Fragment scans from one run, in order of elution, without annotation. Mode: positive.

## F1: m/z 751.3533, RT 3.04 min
- 155.115[120]
- 193.046[182]
- 222.109[201]
- 250.107[103]
- 293.184[180]
- 320.170[73]
- 321.176[168]
- 559.311[256]
- 560.315[76]
- 701.319[69]
- 719.326[1000]
- 720.330[411]
- 721.335[171]
- 751.352[631]

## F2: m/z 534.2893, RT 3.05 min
- 145.048[91]
- 161.130[167]
- 163.058[77]
- 255.208[82]
- 414.334[121]
- 432.345[88]
- 456.197[99]
- 457.204[758]
- 457.705[338]
- 458.206[100]
- 526.753[72]
- 527.763[1000]
- 528.263[563]
- 528.763[125]

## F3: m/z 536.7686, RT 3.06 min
- 145.047[87]
- 161.130[125]
- 255.208[96]
- 414.333[113]
- 456.197[92]
- 457.205[1000]
- 457.707[429]
- 458.208[160]
- 526.754[80]
- 527.761[826]
- 528.264[487]
- 528.764[189]
- 529.266[77]
- 536.764[174]

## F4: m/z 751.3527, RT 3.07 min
- 191.069[56]
- 193.047[60]
- 222.110[177]
- 250.102[81]
- 293.184[209]
- 322.183[55]
- 323.193[65]
- 526.252[85]
- 559.314[105]
- 701.321[80]
- 719.328[1000]
- 720.332[293]
- 721.335[129]
- 751.353[439]

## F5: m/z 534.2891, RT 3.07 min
- 145.048[173]
- 147.112[106]
- 161.130[193]
- 255.209[111]
- 414.333[149]
- 456.196[199]
- 456.698[123]
- 457.204[862]
- 457.704[435]
- 526.752[243]
- 527.257[135]
- 527.761[1000]
- 528.261[641]
- 528.764[133]

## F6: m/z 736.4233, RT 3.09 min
- 175.035[62]
- 193.050[55]
- 207.065[54]
- 220.093[42]
- 222.109[70]
- 734.370[72]
- 736.424[1000]

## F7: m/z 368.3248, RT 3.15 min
- 123.043[58]
- 161.133[56]
- 190.049[77]
- 191.055[65]
- 192.064[65]
- 207.061[78]
- 222.110[313]
- 280.224[1000]
- 281.228[204]
- 297.248[62]
- 326.097[63]
- 351.297[415]
- 363.058[66]
- 368.325[227]

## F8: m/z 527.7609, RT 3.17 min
- 145.048[46]
- 157.097[38]
- 253.191[49]
- 396.321[30]
- 414.335[102]
- 415.338[50]
- 416.347[29]
- 456.196[100]
- 457.204[34]
- 518.756[61]
- 519.254[61]
- 519.759[33]
- 520.760[29]
- 527.762[1000]

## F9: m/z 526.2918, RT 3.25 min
- 145.047[746]
- 161.130[561]
- 163.061[286]
- 255.207[485]
- 273.217[212]
- 416.350[887]
- 417.352[418]
- 432.346[223]
- 457.202[1000]
- 457.706[284]
- 462.748[372]
- 519.765[695]
- 520.266[540]
- 520.759[249]

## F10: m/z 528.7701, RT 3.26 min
- 114.090[36]
- 115.037[37]
- 159.115[32]
- 161.130[66]
- 255.208[46]
- 416.349[65]
- 432.341[37]
- 457.202[122]
- 457.706[75]
- 458.206[38]
- 519.762[80]
- 520.264[63]
- 520.765[36]
- 528.770[1000]

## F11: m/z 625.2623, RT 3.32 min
- 331.950[42]
- 351.961[35]
- 393.967[55]
- 395.291[30]
- 413.976[40]
- 415.968[30]
- 455.986[37]
- 475.990[62]
- 477.987[91]
- 540.004[152]
- 541.007[89]
- 558.017[74]
- 622.028[1000]
- 623.030[357]

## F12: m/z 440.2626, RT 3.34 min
- 91.051[67]
- 93.069[163]
- 135.117[46]
- 144.100[183]
- 246.130[64]
- 252.122[56]
- 270.130[56]
- 288.141[187]
- 289.144[47]
- 306.153[1000]
- 307.156[119]
- 397.176[51]
- 409.128[60]
- 440.261[220]

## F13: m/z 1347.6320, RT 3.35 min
- 145.047[64]
- 163.058[115]
- 273.220[181]
- 295.100[122]
- 325.113[58]
- 381.314[65]
- 399.323[89]
- 401.339[140]
- 415.319[1000]
- 416.322[316]
- 417.331[174]
- 419.346[58]
- 577.372[145]
- 578.372[57]

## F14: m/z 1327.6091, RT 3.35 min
- 145.045[127]
- 163.059[172]
- 181.120[117]
- 215.177[82]
- 295.102[102]
- 397.305[165]
- 399.324[68]
- 413.302[91]
- 415.319[1000]
- 416.321[293]
- 417.331[252]
- 418.336[67]
- 577.369[154]
- 579.385[89]

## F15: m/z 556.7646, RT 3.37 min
- 131.083[84]
- 149.094[144]
- 253.195[115]
- 456.195[400]
- 456.698[302]
- 512.240[85]
- 517.749[105]
- 518.245[92]
- 518.745[78]
- 526.754[1000]
- 527.255[635]
- 527.758[215]
- 528.259[90]
- 556.766[189]

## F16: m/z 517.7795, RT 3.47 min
- 97.028[38]
- 115.038[50]
- 127.038[50]
- 133.048[34]
- 145.048[158]
- 161.130[24]
- 163.058[104]
- 255.209[84]
- 273.220[37]
- 295.102[28]
- 416.352[1000]
- 417.354[251]
- 418.356[33]

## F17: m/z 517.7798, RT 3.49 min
- 97.028[41]
- 115.038[52]
- 127.038[50]
- 133.049[36]
- 145.048[189]
- 161.131[27]
- 163.059[113]
- 255.209[85]
- 259.080[21]
- 273.220[28]
- 295.101[29]
- 416.352[1000]
- 417.355[259]
- 418.357[34]

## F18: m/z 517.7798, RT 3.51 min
- 97.027[41]
- 115.038[63]
- 127.037[58]
- 133.048[47]
- 145.048[189]
- 161.130[37]
- 163.058[152]
- 255.208[105]
- 273.219[45]
- 295.101[44]
- 414.336[30]
- 416.352[1000]
- 417.354[291]
- 418.358[43]

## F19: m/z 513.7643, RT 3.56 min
- 97.027[49]
- 115.037[66]
- 145.048[92]
- 161.132[59]
- 163.058[55]
- 255.208[64]
- 414.331[73]
- 416.351[530]
- 442.199[73]
- 442.702[74]
- 504.762[81]
- 505.259[48]
- 505.752[65]
- 513.764[1000]

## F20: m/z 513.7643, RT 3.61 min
- 97.027[66]
- 145.047[139]
- 147.117[56]
- 163.058[102]
- 255.208[85]
- 295.100[59]
- 414.335[62]
- 416.351[416]
- 442.201[102]
- 442.702[68]
- 504.756[52]
- 505.255[90]
- 505.757[65]
- 513.763[1000]

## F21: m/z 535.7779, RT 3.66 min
- 127.038[39]
- 161.129[22]
- 255.206[29]
- 329.083[27]
- 430.364[54]
- 454.752[29]
- 456.199[23]
- 457.203[113]
- 457.706[39]
- 526.772[110]
- 527.274[85]
- 527.768[60]
- 528.273[28]
- 535.777[1000]

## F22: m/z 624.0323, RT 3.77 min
- 331.951[32]
- 393.967[39]
- 413.975[22]
- 415.971[23]
- 455.986[28]
- 475.993[45]
- 477.987[70]
- 540.004[120]
- 558.015[58]
- 622.028[1000]
- 624.032[27]

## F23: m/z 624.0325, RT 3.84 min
- 393.970[36]
- 413.975[28]
- 455.987[36]
- 475.990[29]
- 477.989[61]
- 540.004[149]
- 541.007[22]
- 558.016[53]
- 622.029[1000]
- 624.030[38]

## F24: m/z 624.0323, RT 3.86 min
- 331.951[33]
- 393.968[35]
- 413.973[20]
- 415.971[21]
- 455.984[38]
- 475.990[39]
- 477.989[60]
- 540.005[133]
- 541.009[21]
- 558.014[58]
- 622.029[1000]
- 624.034[26]

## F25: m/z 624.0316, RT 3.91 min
- 331.952[21]
- 351.956[21]
- 393.968[44]
- 413.976[29]
- 415.971[24]
- 455.986[35]
- 475.991[44]
- 477.988[53]
- 540.005[139]
- 558.015[57]
- 622.029[1000]
- 624.031[23]

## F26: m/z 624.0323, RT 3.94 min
- 331.951[21]
- 351.956[26]
- 393.969[35]
- 413.973[24]
- 455.983[31]
- 475.991[35]
- 477.986[70]
- 540.005[145]
- 558.015[66]
- 622.029[1000]
- 624.033[24]

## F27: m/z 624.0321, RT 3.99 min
- 269.934[22]
- 331.954[24]
- 351.957[21]
- 393.968[32]
- 413.975[23]
- 415.969[28]
- 455.985[38]
- 475.992[39]
- 477.987[49]
- 540.004[148]
- 558.016[60]
- 622.030[1000]
- 624.029[33]

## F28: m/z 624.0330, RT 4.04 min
- 331.952[27]
- 393.968[40]
- 455.986[37]
- 475.992[28]
- 477.987[60]
- 540.005[133]
- 558.015[49]
- 622.028[1000]
- 624.032[34]

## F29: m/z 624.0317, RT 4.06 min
- 331.953[26]
- 393.968[34]
- 413.975[30]
- 415.969[27]
- 455.986[35]
- 475.991[30]
- 477.988[51]
- 540.006[125]
- 558.014[33]
- 622.029[1000]
- 624.033[23]

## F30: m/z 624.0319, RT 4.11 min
- 351.957[21]
- 393.970[38]
- 413.973[28]
- 415.969[20]
- 455.986[46]
- 475.991[32]
- 477.987[54]
- 540.004[119]
- 541.010[21]
- 558.013[47]
- 622.028[1000]
- 624.032[36]

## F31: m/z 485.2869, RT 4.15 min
- 213.159[94]
- 227.139[149]
- 337.252[433]
- 412.281[1000]
- 413.283[359]
- 430.293[192]
- 431.299[101]
- 470.285[215]

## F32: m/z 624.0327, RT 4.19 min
- 331.952[23]
- 393.968[42]
- 413.975[24]
- 415.971[28]
- 455.984[40]
- 475.992[35]
- 477.989[58]
- 540.004[152]
- 541.005[21]
- 558.014[56]
- 622.029[1000]
- 624.034[22]

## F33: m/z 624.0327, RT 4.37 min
- 331.953[27]
- 393.969[46]
- 413.975[34]
- 415.972[22]
- 455.984[42]
- 475.990[36]
- 477.988[61]
- 540.004[150]
- 558.016[49]
- 622.029[1000]
- 624.035[25]

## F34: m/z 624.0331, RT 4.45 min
- 331.953[22]
- 393.967[40]
- 413.974[31]
- 455.984[33]
- 475.993[30]
- 477.988[65]
- 540.004[138]
- 558.015[44]
- 622.029[1000]
- 624.032[23]

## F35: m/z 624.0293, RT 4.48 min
- 331.953[28]
- 393.968[32]
- 413.971[22]
- 455.984[39]
- 475.993[35]
- 477.986[53]
- 540.004[165]
- 558.015[37]
- 622.029[1000]
- 624.031[23]

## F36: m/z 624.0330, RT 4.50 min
- 393.970[37]
- 413.975[34]
- 415.972[27]
- 455.984[34]
- 475.990[33]
- 477.988[50]
- 540.004[111]
- 558.013[51]
- 622.028[1000]
- 624.032[21]

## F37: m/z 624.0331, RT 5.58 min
- 331.952[29]
- 351.960[22]
- 393.969[31]
- 413.973[26]
- 415.969[21]
- 455.986[30]
- 475.993[40]
- 477.990[49]
- 540.006[116]
- 558.015[54]
- 622.028[1000]
- 624.035[21]

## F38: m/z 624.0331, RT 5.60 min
- 331.952[37]
- 393.969[55]
- 415.970[30]
- 455.987[42]
- 475.994[43]
- 477.988[51]
- 540.005[134]
- 541.005[21]
- 558.015[65]
- 622.028[1000]
- 624.031[24]

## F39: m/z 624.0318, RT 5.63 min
- 351.960[24]
- 393.969[40]
- 413.973[31]
- 415.975[26]
- 455.988[30]
- 475.990[42]
- 477.987[59]
- 540.005[137]
- 558.012[58]
- 622.029[1000]
- 624.032[25]

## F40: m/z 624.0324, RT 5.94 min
- 393.967[32]
- 413.973[24]
- 455.985[22]
- 475.993[32]
- 477.986[54]
- 540.006[141]
- 541.004[27]
- 558.015[35]
- 622.029[1000]
- 624.033[40]

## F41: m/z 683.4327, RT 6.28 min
- 184.070[143]
- 573.491[49]
- 575.502[60]
- 597.324[53]
- 683.432[1000]

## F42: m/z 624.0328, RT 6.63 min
- 393.968[32]
- 413.974[31]
- 455.987[33]
- 475.995[25]
- 477.987[45]
- 540.004[131]
- 558.016[57]
- 622.029[1000]

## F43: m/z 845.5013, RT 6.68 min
- 184.071[1000]
- 185.048[58]
- 185.074[71]
- 519.296[55]
- 535.288[168]
- 551.275[61]
- 607.306[62]
- 664.382[54]
- 719.401[119]
- 759.423[68]
- 799.458[115]
- 800.455[61]
- 827.491[66]
- 845.495[165]

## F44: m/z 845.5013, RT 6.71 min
- 124.998[90]
- 184.071[1000]
- 185.075[65]
- 315.105[76]
- 535.283[124]
- 649.359[75]
- 719.395[121]
- 720.395[69]
- 759.429[100]
- 799.457[154]
- 800.464[65]
- 827.490[69]
- 843.484[70]
- 845.501[112]

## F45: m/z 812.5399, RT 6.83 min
- 124.998[63]
- 146.979[192]
- 184.072[1000]
- 185.075[48]
- 304.088[95]
- 376.112[42]
- 388.187[41]
- 500.310[35]
- 513.252[42]
- 541.385[135]
- 611.457[37]
- 629.470[94]
- 665.376[45]
- 666.387[70]

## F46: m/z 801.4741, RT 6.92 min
- 184.071[1000]
- 185.073[84]
- 333.198[82]
- 491.262[167]
- 551.281[55]
- 552.273[54]
- 801.473[408]

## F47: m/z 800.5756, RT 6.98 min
- 134.980[54]
- 184.072[1000]
- 185.075[103]
- 569.420[78]
- 782.575[60]

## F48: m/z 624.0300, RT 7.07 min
- 331.951[29]
- 351.957[22]
- 393.967[36]
- 415.970[22]
- 455.986[41]
- 475.992[34]
- 477.988[62]
- 540.006[129]
- 541.008[22]
- 558.016[40]
- 622.028[1000]
- 624.031[30]

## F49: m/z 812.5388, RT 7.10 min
- 146.980[118]
- 184.071[1000]
- 304.087[59]
- 317.042[39]
- 318.102[39]
- 329.109[55]
- 500.306[40]
- 501.352[224]
- 502.355[46]
- 541.391[72]
- 572.331[41]
- 625.344[173]
- 629.474[40]
- 684.422[84]

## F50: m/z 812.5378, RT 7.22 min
- 109.098[42]
- 124.998[37]
- 155.104[50]
- 184.071[1000]
- 185.078[40]
- 229.140[43]
- 335.249[71]
- 373.185[55]
- 374.184[41]
- 489.357[85]
- 501.350[101]
- 502.356[53]
- 625.346[112]
- 684.413[62]

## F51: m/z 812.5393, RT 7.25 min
- 107.084[49]
- 146.978[67]
- 155.107[58]
- 166.059[39]
- 184.071[1000]
- 185.072[51]
- 501.355[107]
- 502.360[65]
- 625.343[137]
- 626.347[41]
- 629.473[40]
- 684.417[58]

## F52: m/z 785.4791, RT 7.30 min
- 124.998[56]
- 184.071[598]
- 185.075[55]
- 243.080[65]
- 307.227[124]
- 317.206[75]
- 335.255[134]
- 491.262[339]
- 492.264[129]
- 493.262[52]
- 535.289[223]
- 547.237[51]
- 658.366[67]
- 785.477[1000]

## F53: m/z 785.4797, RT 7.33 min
- 159.114[55]
- 184.072[632]
- 185.077[69]
- 195.002[81]
- 317.206[90]
- 475.219[62]
- 491.262[326]
- 492.258[97]
- 535.284[191]
- 536.283[93]
- 671.485[93]
- 699.364[107]
- 769.448[56]
- 785.481[1000]

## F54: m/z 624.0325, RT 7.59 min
- 331.950[20]
- 393.968[59]
- 415.973[35]
- 455.986[46]
- 475.992[38]
- 477.986[55]
- 540.005[162]
- 541.008[25]
- 558.014[53]
- 622.029[1000]
- 624.033[24]

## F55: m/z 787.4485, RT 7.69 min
- 95.084[61]
- 156.963[90]
- 184.071[1000]
- 195.003[98]
- 306.277[92]
- 379.092[64]
- 419.190[69]
- 475.220[68]
- 547.231[75]
- 659.326[227]
- 660.327[130]
- 699.359[133]
- 785.482[61]
- 787.451[60]

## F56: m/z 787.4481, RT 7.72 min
- 156.963[71]
- 184.071[1000]
- 185.076[92]
- 195.001[100]
- 229.078[70]
- 475.213[68]
- 601.512[53]
- 659.331[112]
- 660.330[56]
- 699.361[78]

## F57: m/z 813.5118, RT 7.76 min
- 105.069[31]
- 133.099[26]
- 184.071[1000]
- 185.074[73]
- 243.086[26]
- 317.207[25]
- 335.255[35]
- 336.260[29]
- 519.289[198]
- 520.291[103]
- 535.287[191]
- 536.286[80]
- 813.511[588]

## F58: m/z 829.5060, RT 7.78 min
- 184.071[361]
- 335.257[216]
- 519.290[1000]
- 520.295[206]
- 591.311[354]
- 701.419[285]
- 703.401[530]
- 704.404[298]
- 743.432[524]
- 744.434[265]
- 783.463[750]
- 784.466[346]
- 811.494[178]
- 829.503[274]

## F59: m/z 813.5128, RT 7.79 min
- 125.001[43]
- 184.071[1000]
- 185.073[62]
- 317.205[20]
- 335.258[21]
- 519.292[94]
- 520.292[69]
- 535.286[92]
- 536.292[29]
- 651.466[23]
- 779.539[21]
- 813.509[330]

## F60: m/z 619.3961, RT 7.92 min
- 269.935[93]
- 289.939[136]
- 329.952[99]
- 331.951[211]
- 393.970[227]
- 413.974[213]
- 415.972[225]
- 455.985[241]
- 475.992[176]
- 477.987[541]
- 507.403[186]
- 540.005[1000]
- 541.003[124]
- 558.015[310]

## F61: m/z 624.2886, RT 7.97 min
- 331.953[30]
- 393.969[41]
- 413.973[29]
- 415.969[44]
- 455.985[42]
- 475.991[51]
- 477.988[57]
- 540.005[180]
- 541.005[28]
- 545.252[52]
- 558.014[53]
- 605.277[34]
- 622.029[1000]
- 624.286[44]

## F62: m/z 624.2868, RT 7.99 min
- 393.968[25]
- 413.974[37]
- 455.986[42]
- 477.989[48]
- 540.004[138]
- 541.007[33]
- 545.253[155]
- 546.255[72]
- 558.015[67]
- 573.247[57]
- 605.274[113]
- 606.279[47]
- 622.028[1000]
- 624.289[54]

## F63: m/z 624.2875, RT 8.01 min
- 413.976[44]
- 455.985[48]
- 475.990[42]
- 477.986[94]
- 540.005[179]
- 545.254[170]
- 546.256[64]
- 558.015[84]
- 573.249[54]
- 574.249[40]
- 605.272[110]
- 606.277[49]
- 622.029[1000]
- 624.288[43]

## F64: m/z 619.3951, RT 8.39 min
- 289.939[121]
- 290.924[114]
- 329.962[119]
- 331.953[122]
- 353.953[111]
- 393.967[294]
- 395.967[147]
- 413.975[143]
- 455.988[271]
- 475.992[220]
- 477.988[448]
- 507.404[206]
- 540.005[1000]
- 558.014[429]

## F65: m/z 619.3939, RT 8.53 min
- 311.947[100]
- 331.951[140]
- 351.959[107]
- 393.967[310]
- 415.972[224]
- 455.986[200]
- 457.983[106]
- 475.994[360]
- 477.987[517]
- 507.401[521]
- 508.407[133]
- 540.005[1000]
- 541.005[138]
- 558.016[367]

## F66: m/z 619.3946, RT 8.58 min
- 169.024[219]
- 211.131[200]
- 331.950[159]
- 351.955[138]
- 373.963[143]
- 393.969[226]
- 413.975[213]
- 455.985[251]
- 475.995[215]
- 477.985[418]
- 507.401[707]
- 508.405[257]
- 540.005[1000]
- 558.016[490]

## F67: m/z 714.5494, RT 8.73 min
- 233.221[48]
- 245.225[78]
- 250.250[160]
- 251.251[37]
- 262.251[1000]
- 263.255[160]
- 264.259[43]
- 272.259[59]
- 280.263[182]
- 516.475[186]
- 517.480[78]
- 518.492[83]
- 534.487[139]
- 535.488[51]

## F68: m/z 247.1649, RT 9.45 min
- 107.059[80]
- 124.086[1000]
- 125.089[118]
- 148.085[240]
- 165.110[189]
- 189.114[77]
- 206.138[44]

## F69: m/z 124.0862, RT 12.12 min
- 107.060[127]
- 124.086[1000]

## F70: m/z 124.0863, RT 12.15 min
- 107.060[49]
- 124.086[1000]

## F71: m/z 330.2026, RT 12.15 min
- 124.085[560]
- 125.073[44]
- 148.084[250]
- 149.089[55]
- 165.112[1000]
- 166.095[154]
- 166.114[141]
- 189.112[79]
- 207.123[329]
- 208.124[110]
- 230.138[424]
- 231.128[66]
- 271.167[39]
- 272.152[48]

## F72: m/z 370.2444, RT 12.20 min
- 107.059[35]
- 124.086[1000]
- 125.089[78]
- 148.085[117]
- 149.087[27]
- 165.111[124]
- 189.112[73]
- 206.139[94]
- 230.137[30]
- 247.165[90]
- 248.170[24]
- 271.164[40]
- 312.191[40]

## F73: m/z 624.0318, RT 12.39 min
- 393.968[40]
- 413.976[25]
- 415.971[25]
- 455.984[37]
- 475.992[38]
- 477.987[59]
- 540.004[156]
- 558.017[51]
- 622.029[1000]
- 624.033[31]

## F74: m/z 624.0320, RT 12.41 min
- 269.936[21]
- 331.951[21]
- 393.969[39]
- 413.974[26]
- 415.970[27]
- 455.985[41]
- 475.991[35]
- 477.989[64]
- 540.004[131]
- 558.014[53]
- 622.029[1000]
- 624.029[23]

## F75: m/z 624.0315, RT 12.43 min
- 331.952[21]
- 393.968[39]
- 413.976[24]
- 415.970[22]
- 455.985[27]
- 475.993[39]
- 477.987[48]
- 540.004[144]
- 558.015[46]
- 622.028[1000]
- 624.031[29]

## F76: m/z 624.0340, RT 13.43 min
- 331.951[24]
- 393.967[41]
- 413.973[22]
- 415.973[22]
- 455.983[35]
- 475.990[36]
- 477.987[57]
- 540.004[138]
- 558.014[59]
- 622.029[1000]
- 624.035[24]

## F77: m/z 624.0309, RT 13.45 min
- 331.950[29]
- 393.968[45]
- 415.971[21]
- 455.984[30]
- 475.992[40]
- 477.988[65]
- 540.004[112]
- 558.014[48]
- 622.029[1000]
- 624.031[21]

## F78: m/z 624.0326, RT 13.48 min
- 393.968[37]
- 413.975[20]
- 415.970[25]
- 455.986[27]
- 475.991[34]
- 477.987[52]
- 540.005[138]
- 558.014[46]
- 622.028[1000]

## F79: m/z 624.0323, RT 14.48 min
- 393.969[45]
- 413.975[24]
- 415.969[23]
- 455.985[36]
- 475.992[28]
- 477.988[61]
- 540.004[128]
- 558.014[45]
- 622.029[1000]
- 624.032[31]

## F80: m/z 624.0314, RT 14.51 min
- 331.951[23]
- 393.968[41]
- 413.973[21]
- 415.972[23]
- 455.984[29]
- 475.991[44]
- 477.988[59]
- 540.005[140]
- 558.015[36]
- 622.029[1000]
- 624.030[28]

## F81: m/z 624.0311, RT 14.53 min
- 331.952[20]
- 393.969[43]
- 413.977[22]
- 415.970[25]
- 455.985[36]
- 475.991[39]
- 477.986[59]
- 540.005[136]
- 541.007[21]
- 558.014[50]
- 622.028[1000]
- 624.032[26]

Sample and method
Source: Solanum lycopersicum
Acquired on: maXis
Sample: material: petiole; method: maXis QTOF, C18, positive mode
Study: 3D Nightshade MaXis
